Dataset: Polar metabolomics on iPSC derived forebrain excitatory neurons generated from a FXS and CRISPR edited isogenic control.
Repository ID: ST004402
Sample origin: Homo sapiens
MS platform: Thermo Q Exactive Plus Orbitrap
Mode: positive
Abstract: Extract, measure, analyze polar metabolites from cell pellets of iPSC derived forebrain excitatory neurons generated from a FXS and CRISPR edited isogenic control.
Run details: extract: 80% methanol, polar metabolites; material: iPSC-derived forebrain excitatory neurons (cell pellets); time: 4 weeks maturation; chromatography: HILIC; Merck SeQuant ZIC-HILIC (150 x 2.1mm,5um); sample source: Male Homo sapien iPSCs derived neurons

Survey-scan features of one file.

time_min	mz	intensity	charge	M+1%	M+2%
6.53	81.045	7.6e5	1	6	-
6.56	127.050	2.8e6	1	6	2
6.56	276.196	9.7e5	-	-	-
6.56	174.076	7.8e5	1	9	-
6.58	136.062	1.4e6	-	-	-
6.58	129.102	1.1e6	1	7	-
6.58	162.050	6.2e5	-	-	-
6.60	118.086	9.3e7	1	0	-
6.60	119.090	5.3e6	1	2	-
6.60	73.085	2.1e6	-	-	-
6.60	159.113	4.6e5	1	10	-
6.63	72.081	4.7e7	1	0	-
6.63	86.097	2.3e6	-	-	-
6.65	73.085	2.3e6	-	-	-
6.65	118.082	6.1e5	-	-	-
6.68	168.069	1.7e6	-	-	-
6.72	113.108	1.8e6	1	10	-
6.80	90.092	1.8e6	1	6	-
6.80	116.057	5.4e5	-	-	-
6.82	70.066	3.6e7	1	0	-
6.82	156.042	6.4e5	-	-	-
6.84	70.066	4.0e7	1	0	-
6.84	116.074	3.0e6	-	-	-
6.84	116.076	1.5e6	-	-	-
6.84	283.132	8.5e5	-	-	-
6.84	116.080	8.5e5	-	-	-
6.84	116.062	7.8e5	-	-	-
6.87	138.053	1.1e6	-	-	-
6.87	157.097	1.1e6	-	-	-
6.87	384.144	9.8e5	1	21	-
6.87	310.107	7.2e5	-	-	-
6.87	140.068	7.0e5	-	-	-
6.87	192.576	4.8e5	-	-	-
6.89	116.071	5.9e8	1	0	-
6.89	117.074	3.4e7	1	2	-
6.89	71.069	3.2e6	-	-	-
6.89	250.051	1.8e6	1	10	-
6.89	160.034	1.8e6	-	-	-
6.89	368.166	1.7e6	1	22	12
6.89	390.148	4.9e5	-	-	-
6.92	234.077	4.5e6	1	9	5
6.94	104.107	2.8e6	-	-	-
6.94	116.084	1.3e6	-	-	-
6.94	116.060	1.0e6	-	-	-
6.94	116.078	7.5e5	-	-	-
6.99	136.076	1.1e6	-	-	-
6.99	116.085	4.6e5	-	-	-
7.01	70.066	2.1e7	-	-	-
7.01	182.081	2.7e6	1	12	-
7.01	118.123	2.6e6	1	6	-
7.01	122.081	1.0e6	-	-	-
7.06	165.055	9.2e5	1	12	-
7.08	218.113	3.4e6	1	8	-
7.08	118.123	2.4e6	1	6	-
7.08	240.095	1.9e6	1	10	-
7.08	117.068	9.0e5	-	-	-
7.11	87.044	6.5e5	-	-	-
7.13	122.081	6.3e6	1	4	3
7.16	168.069	1.7e6	-	-	-
7.16	104.071	1.3e6	1	6	-
7.20	72.081	1.3e6	-	-	-
7.23	88.076	2.8e6	-	-	-
7.23	123.040	6.7e5	1	13	-
7.25	128.954	8.1e5	-	-	-
7.28	162.112	5.3e7	1	7	1
7.28	87.045	3.1e6	1	5	-
7.28	86.097	1.5e6	-	-	-
7.30	146.118	3.1e7	1	7	-
7.30	74.097	4.0e6	-	-	-
7.35	163.116	4.0e6	1	7	-
7.35	139.018	5.2e5	-	-	-
7.40	188.035	4.9e5	1	7	-
7.42	166.053	4.7e6	1	4	5
7.42	88.113	8.2e5	1	7	-
7.45	149.027	6.4e5	-	-	-
7.49	88.113	7.1e5	1	8	-
7.52	132.102	8.3e5	-	-	-
7.52	168.069	7.8e5	-	-	-
7.54	136.062	1.3e6	-	-	-
7.54	90.092	8.5e5	-	-	-
7.54	255.101	8.0e5	1	10	3
7.57	168.077	5.0e7	1	8	-
7.57	95.061	2.7e6	1	6	-
7.57	124.087	5.5e5	1	6	-
7.59	169.074	5.4e5	1	9	-
7.64	294.118	1.5e6	1	13	-
7.64	120.056	4.6e5	1	10	-
7.66	74.097	3.4e6	-	-	-
7.76	713.066	6.1e5	-	-	-
7.76	338.050	5.9e5	-	-	-
7.76	711.069	5.1e5	1	9	-
7.76	340.047	4.6e5	-	-	-
7.76	446.053	4.6e5	-	-	-
7.88	205.068	1.8e6	1	6	-
7.88	144.066	4.7e5	-	-	-
7.90	132.077	6.7e5	-	-	-
7.90	132.066	6.1e5	-	-	-
7.93	212.095	3.1e7	1	7	5
7.93	74.061	1.2e7	-	-	-
7.95	136.062	1.2e6	-	-	-
7.95	256.093	4.9e5	1	13	-
7.98	121.069	2.5e6	1	15	-
7.98	168.069	7.3e5	-	-	-
8.00	120.066	5.9e7	1	0	1
8.00	74.061	1.5e7	1	3	-
8.00	102.055	1.5e7	1	5	-
8.00	234.077	6.9e6	1	8	5
8.00	164.029	1.2e6	-	-	-
8.00	194.085	7.9e5	1	12	-
8.00	84.045	5.8e5	-	-	-
8.03	121.069	2.7e6	1	14	-
8.03	110.072	9.5e5	-	-	-
8.05	90.055	1.3e6	-	-	-
8.05	114.066	5.8e5	-	-	-
8.07	74.097	4.5e6	-	-	-
8.07	168.069	1.3e6	-	-	-
8.10	258.110	4.1e7	1	9	1
8.12	132.066	1.6e7	1	5	1
8.12	86.061	1.9e6	1	6	-
8.12	90.092	8.3e5	-	-	-
8.12	130.159	7.8e5	-	-	-
8.15	280.092	1.2e7	1	8	1
8.15	133.080	4.1e6	1	2	-
8.15	491.180	5.9e5	1	18	-
8.17	132.077	9.1e7	1	0	-
8.17	104.107	1.5e7	1	0	-
8.17	133.074	1.1e6	1	5	-
8.17	296.066	7.6e5	-	-	-
8.19	114.066	2.9e6	1	4	-
8.22	90.055	5.9e6	1	4	-
8.22	86.097	1.7e6	-	-	-
8.22	105.111	1.1e6	1	6	-
8.24	129.066	2.3e6	1	8	-
8.24	114.067	1.8e6	1	7	-
8.24	83.061	6.7e5	-	-	-
8.27	123.055	6.7e5	-	-	-
8.29	217.129	5.0e5	1	7	-
8.34	178.059	6.2e5	-	-	-
8.36	169.058	2.4e6	1	6	-
8.36	120.066	1.6e6	-	-	-
8.36	114.066	1.6e6	-	-	-
8.39	101.071	6.8e5	-	-	-
8.39	151.048	5.6e5	-	-	-
8.41	130.050	3.2e7	1	0	1
8.41	84.045	7.4e6	1	5	-
8.41	123.055	2.1e6	1	8	-
8.41	131.053	1.8e6	1	11	-
8.41	131.118	1.5e6	-	-	-
8.41	171.076	8.6e5	1	7	-
8.43	147.076	3.3e7	1	6	1
8.43	664.116	1.2e6	1	28	8
8.43	191.040	6.2e5	1	7	-
8.43	111.056	6.2e5	1	8	-
8.46	146.092	1.2e6	1	7	-
8.46	123.040	8.4e5	-	-	-
8.46	90.092	8.3e5	-	-	-
8.51	365.105	2.9e6	1	13	3
8.51	133.061	6.9e5	-	-	-
8.53	88.076	2.8e6	-	-	-
8.53	576.193	1.0e6	1	23	4
8.58	104.071	5.3e6	-	-	-
8.58	74.097	4.6e6	-	-	-
8.60	87.045	1.9e6	-	-	-
8.60	136.062	1.8e6	1	6	-
8.60	95.061	5.6e5	-	-	-
8.63	130.159	8.6e5	-	-	-
8.63	120.066	7.2e5	-	-	-
8.63	111.056	6.6e5	-	-	-
8.70	113.108	8.2e5	-	-	-
8.70	90.092	7.3e5	-	-	-
8.73	104.071	1.5e7	1	0	1
8.73	87.045	5.9e6	1	4	-
8.73	74.097	4.5e6	-	-	-
8.73	308.091	1.0e6	1	9	6
8.75	86.061	5.4e6	1	4	-
8.77	250.051	1.3e6	-	-	-
8.77	130.159	8.3e5	-	-	-
8.77	83.061	8.2e5	1	5	-
8.77	105.074	6.9e5	-	-	-
8.82	156.077	2.3e7	1	7	1
8.82	110.072	7.4e6	1	6	-
8.82	84.045	6.6e6	1	5	-
8.82	74.097	4.9e6	-	-	-
8.82	88.076	3.0e6	-	-	-
8.82	95.061	7.0e5	-	-	-
8.82	134.045	4.8e5	-	-	-
8.85	130.050	1.2e7	1	6	1
8.85	106.050	3.4e6	1	3	-
8.85	102.055	2.4e6	1	5	-
8.85	216.063	7.2e5	1	8	-
8.85	238.045	6.4e5	-	-	-
8.85	198.037	4.9e5	-	-	-
8.85	306.129	4.8e5	1	13	-
8.87	148.060	3.0e7	1	0	1
8.87	399.144	1.8e6	1	19	5
8.87	149.064	1.7e6	1	13	-
8.87	88.040	5.9e5	-	-	-
8.87	220.019	5.7e5	1	9	-
8.87	176.055	5.5e5	-	-	-
8.92	84.045	6.9e6	1	5	-
